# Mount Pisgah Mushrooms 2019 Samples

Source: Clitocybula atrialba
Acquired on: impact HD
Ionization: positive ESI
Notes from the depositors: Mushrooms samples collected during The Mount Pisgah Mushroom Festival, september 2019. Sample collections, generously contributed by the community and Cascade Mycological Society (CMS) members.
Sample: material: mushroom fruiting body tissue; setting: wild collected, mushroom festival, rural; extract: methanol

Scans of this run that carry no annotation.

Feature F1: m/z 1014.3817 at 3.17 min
136.0503 | 30
216.0798 | 41
282.0991 | 100
310.0962 | 47
311.1107 | 52
325.1078 | 24
351.0887 | 30
369.0995 | 44
379.1527 | 22
489.1597 | 28
526.2094 | 26
799.2843 | 28
867.3245 | 23
1014.3802 | 59

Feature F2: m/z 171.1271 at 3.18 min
72.0105 | 100
83.0532 | 14
89.0395 | 17
171.1262 | 13

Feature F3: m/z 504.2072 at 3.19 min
107.0201 | 13
110.0425 | 11
136.0502 | 71
162.0320 | 42
167.0703 | 16
195.0676 | 27
211.0997 | 17
222.0702 | 18
239.0973 | 100
240.0990 | 12
282.0987 | 48
283.1026 | 13
351.0876 | 10
402.1707 | 23

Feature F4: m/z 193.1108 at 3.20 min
95.0332 | 27
105.0398 | 33
107.0195 | 39
119.0308 | 26
121.0074 | 49
123.0704 | 23
125.0790 | 50
135.0671 | 74
136.0730 | 84
137.0442 | 24
145.0747 | 23
148.9980 | 100
150.0011 | 29
167.1325 | 24

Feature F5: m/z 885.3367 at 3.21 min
129.0397 | 13
136.0505 | 23
162.0323 | 17
188.0823 | 13
216.0798 | 62
282.0987 | 100
283.1025 | 19
310.0954 | 35
325.1070 | 23
351.0882 | 26
369.0988 | 33
397.1642 | 32
489.1616 | 17
885.3356 | 53

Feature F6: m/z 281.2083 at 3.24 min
95.0301 | 13
105.0407 | 4
137.0455 | 33
138.0488 | 3
151.0992 | 30
152.1023 | 3
155.0582 | 7
165.1158 | 15
193.1134 | 22
207.1298 | 11
211.1256 | 22
225.1426 | 16
279.1939 | 4
281.2083 | 100

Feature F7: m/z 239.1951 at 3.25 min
81.0130 | 9
95.0292 | 33
105.0403 | 27
106.0448 | 6
111.0250 | 5
151.0988 | 52
152.1041 | 6
167.0946 | 11
169.1117 | 26
178.1383 | 6
193.1510 | 6
221.0319 | 6
237.1801 | 6
239.1952 | 100

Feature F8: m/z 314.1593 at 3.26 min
82.0331 | 5
83.0288 | 4
88.0075 | 9
89.0107 | 18
105.0408 | 15
124.0849 | 6
139.1105 | 10
144.0549 | 7
153.1148 | 100
154.1182 | 9
199.1243 | 71
200.1273 | 7
227.1360 | 4
312.1905 | 6

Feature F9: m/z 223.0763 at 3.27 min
79.0190 | 5
93.0404 | 5
95.0542 | 7
105.0397 | 18
109.0446 | 7
110.0417 | 13
114.0751 | 7
120.0544 | 4
149.0765 | 6
151.0996 | 82
152.1013 | 7
156.0564 | 12
221.1453 | 7
221.1836 | 100

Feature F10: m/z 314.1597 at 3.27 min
89.0107 | 57
95.0292 | 14
105.0412 | 90
114.1000 | 20
136.0374 | 20
140.0455 | 15
144.0556 | 56
153.1145 | 100
158.0951 | 16
199.1043 | 57
199.1233 | 71
241.1168 | 53
259.1289 | 28
312.1846 | 45

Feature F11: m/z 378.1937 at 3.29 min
126.0283 | 11
144.0410 | 11
147.0562 | 100
148.0597 | 11
149.0717 | 13
161.0691 | 11
164.0842 | 7
218.0997 | 20
220.1151 | 6

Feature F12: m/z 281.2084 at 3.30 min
95.0298 | 4
109.0473 | 5
137.0457 | 11
165.1162 | 75
166.1199 | 8
207.1304 | 42
208.1333 | 4
211.1255 | 6
221.1836 | 4
225.1425 | 18
281.2085 | 100
